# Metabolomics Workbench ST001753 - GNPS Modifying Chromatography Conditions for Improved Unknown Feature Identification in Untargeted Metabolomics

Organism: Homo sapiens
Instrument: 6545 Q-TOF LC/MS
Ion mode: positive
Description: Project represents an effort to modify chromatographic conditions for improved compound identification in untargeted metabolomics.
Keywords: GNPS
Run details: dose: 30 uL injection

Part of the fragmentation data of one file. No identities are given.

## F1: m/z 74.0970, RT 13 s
#M/Z, Int.
43.017, 14
44.050, 18
44.063, 3
46.065, 37
46.089, 1
49.987, 100
50.018, 3
50.256, 7
50.280, 5
55.934, 7
56.934, 5
56.967, 4
59.037, 33
59.071, 2
74.097, 68

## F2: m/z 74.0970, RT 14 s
#M/Z, Int.
41.959, 25
46.066, 44
46.509, 14
49.987, 100
50.008, 1
56.935, 70
74.097, 41

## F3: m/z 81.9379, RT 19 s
#M/Z, Int.
41.039, 100
54.041, 25
54.947, 36
55.934, 27

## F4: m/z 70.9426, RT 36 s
#M/Z, Int.
53.940, 94
53.967, 2
70.942, 100

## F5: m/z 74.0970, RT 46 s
#M/Z, Int.
40.019, 2
40.988, 6
41.959, 4
46.066, 1
46.509, 20
49.988, 100
74.097, 5

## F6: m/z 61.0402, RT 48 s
#M/Z, Int.
40.989, 6
41.027, 8
44.014, 37
49.988, 100
50.381, 1
50.989, 16
51.986, 13

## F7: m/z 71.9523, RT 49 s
#M/Z, Int.
44.051, 2
55.958, 13
71.952, 100

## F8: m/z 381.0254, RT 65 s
#M/Z, Int.
80.948, 26
96.925, 6
138.907, 16
199.990, 79
204.023, 12
206.889, 12
233.020, 3
235.988, 8
260.846, 5
295.013, 4
309.042, 6
320.999, 3
323.023, 29
324.019, 20
335.014, 11
337.037, 18
338.038, 7
381.027, 100

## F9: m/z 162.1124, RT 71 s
#M/Z, Int.
43.019, 51
57.034, 8
60.082, 100
85.028, 47
102.094, 12
103.040, 36
162.113, 33

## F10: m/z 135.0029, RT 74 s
#M/Z, Int.
62.983, 100
63.021, 2
74.931, 14
81.958, 28

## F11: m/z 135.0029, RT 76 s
#M/Z, Int.
62.983, 100
63.020, 2
74.932, 17
81.962, 15

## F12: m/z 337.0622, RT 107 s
#M/Z, Int.
132.003, 13
134.017, 4
138.052, 13
146.018, 7
160.034, 4
169.036, 17
174.014, 3
175.045, 10
178.009, 10
189.059, 4
203.077, 20
204.025, 43
217.056, 4
233.050, 9
247.065, 11
279.056, 26
293.071, 3
337.062, 100

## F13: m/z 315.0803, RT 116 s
#M/Z, Int.
72.071, 6
110.010, 3
124.025, 3
136.025, 4
137.094, 9
138.041, 11
153.999, 8
156.015, 4
182.031, 100
195.062, 3
211.055, 6
225.071, 3
239.052, 11
256.053, 6
257.062, 68

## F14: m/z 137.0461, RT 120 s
#M/Z, Int.
43.013, 1
55.023, 30
65.007, 1
65.032, 1
67.023, 5
82.033, 34
83.017, 2
91.047, 7
92.017, 7
92.050, 21
94.033, 52
108.045, 4
109.044, 1
110.027, 100
119.027, 94
120.011, 8
120.044, 1

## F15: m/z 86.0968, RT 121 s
#M/Z, Int.
41.034, 62
42.029, 17
43.036, 3
43.049, 3
44.045, 100
56.044, 62
57.052, 73
58.059, 7
69.063, 6
70.059, 7
71.066, 2

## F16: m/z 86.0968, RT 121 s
#M/Z, Int.
41.034, 64
42.029, 16
43.036, 3
43.049, 3
44.045, 100
56.044, 60
57.052, 74
58.059, 6
69.063, 7
70.059, 8
71.066, 3

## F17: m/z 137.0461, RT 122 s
#M/Z, Int.
43.011, 2
55.022, 25
65.031, 1
67.021, 7
82.032, 30
83.016, 3
91.045, 8
92.016, 6
92.049, 20
93.000, 1
94.031, 49
108.044, 4
110.026, 100
119.026, 95
120.010, 7
120.043, 2

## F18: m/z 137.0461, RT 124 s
#M/Z, Int.
43.013, 2
55.023, 27
65.007, 1
65.032, 1
67.022, 6
82.032, 28
83.017, 2
91.046, 8
92.016, 5
92.050, 22
94.032, 49
108.044, 3
110.026, 100
119.027, 86
120.010, 8
120.044, 2

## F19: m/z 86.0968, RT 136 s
#M/Z, Int.
41.034, 66
42.029, 7
43.049, 58
44.044, 100
56.044, 23
57.051, 26
58.059, 2
69.063, 3
70.058, 3
71.066, 1

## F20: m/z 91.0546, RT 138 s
#M/Z, Int.
41.033, 11
49.981, 1
51.016, 5
62.008, 2
63.016, 10
65.031, 100

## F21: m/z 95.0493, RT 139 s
#M/Z, Int.
41.033, 8
51.017, 27
55.011, 3
65.030, 1
66.036, 1
67.047, 5
77.031, 100

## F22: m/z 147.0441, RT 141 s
#M/Z, Int.
60.979, 1
65.032, 18
77.032, 6
84.036, 2
84.074, 2
91.047, 100
101.031, 1
103.047, 4
119.041, 56

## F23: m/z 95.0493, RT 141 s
#M/Z, Int.
41.033, 5
51.017, 24
55.011, 5
65.032, 3
67.048, 3
77.032, 100

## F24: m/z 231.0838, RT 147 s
#M/Z, Int.
60.039, 15
61.078, 14
70.058, 34
70.992, 15
71.062, 18
73.033, 15
82.990, 41
84.074, 100
85.007, 17
116.062, 14
126.095, 24
127.079, 16
129.094, 18
142.078, 55
143.078, 20
144.083, 21
144.105, 16
187.037, 17

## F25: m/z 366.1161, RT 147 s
#M/Z, Int.
62.975, 6
143.024, 37
156.977, 4
168.056, 8
176.057, 7
201.052, 26
202.061, 22
204.055, 39
235.993, 4
246.066, 100
250.075, 6
268.086, 15
276.076, 11
286.097, 25
304.107, 13
322.120, 10
330.086, 26
348.100, 26

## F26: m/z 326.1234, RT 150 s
#M/Z, Int.
69.028, 16
85.021, 17
99.037, 16
107.041, 34
119.041, 23
123.036, 17
127.030, 23
136.067, 93
143.049, 28
147.036, 20
148.067, 62
161.061, 23
165.046, 100
182.071, 21
194.073, 17
262.097, 18
280.109, 100
308.104, 80

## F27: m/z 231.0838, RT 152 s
#M/Z, Int.
58.062, 40
60.050, 45
60.076, 24
70.060, 54
73.939, 34
84.076, 38
86.092, 30
88.037, 51
96.074, 55
109.070, 100
125.068, 44
141.033, 34
143.081, 84
144.085, 78
144.109, 38
153.034, 41
185.096, 26
189.967, 49

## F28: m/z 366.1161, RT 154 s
#M/Z, Int.
143.028, 19
168.060, 4
180.060, 4
184.069, 4
201.057, 7
202.066, 10
204.061, 28
246.070, 45
268.091, 6
276.079, 3
282.070, 2
286.101, 15
304.117, 6
322.119, 10
323.129, 3
330.092, 7
348.102, 8
366.113, 100

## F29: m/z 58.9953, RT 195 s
#M/Z, Int.
40.026, 3
41.040, 3
42.011, 1
42.034, 10
42.042, 6
43.042, 10
44.044, 3
44.979, 1
56.980, 3
58.995, 100

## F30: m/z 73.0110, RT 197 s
#M/Z, Int.
42.034, 2
44.980, 100
45.016, 2
46.997, 3
55.019, 3
55.935, 38
56.964, 4
56.976, 1
57.059, 2
57.988, 18
58.062, 2
73.011, 15
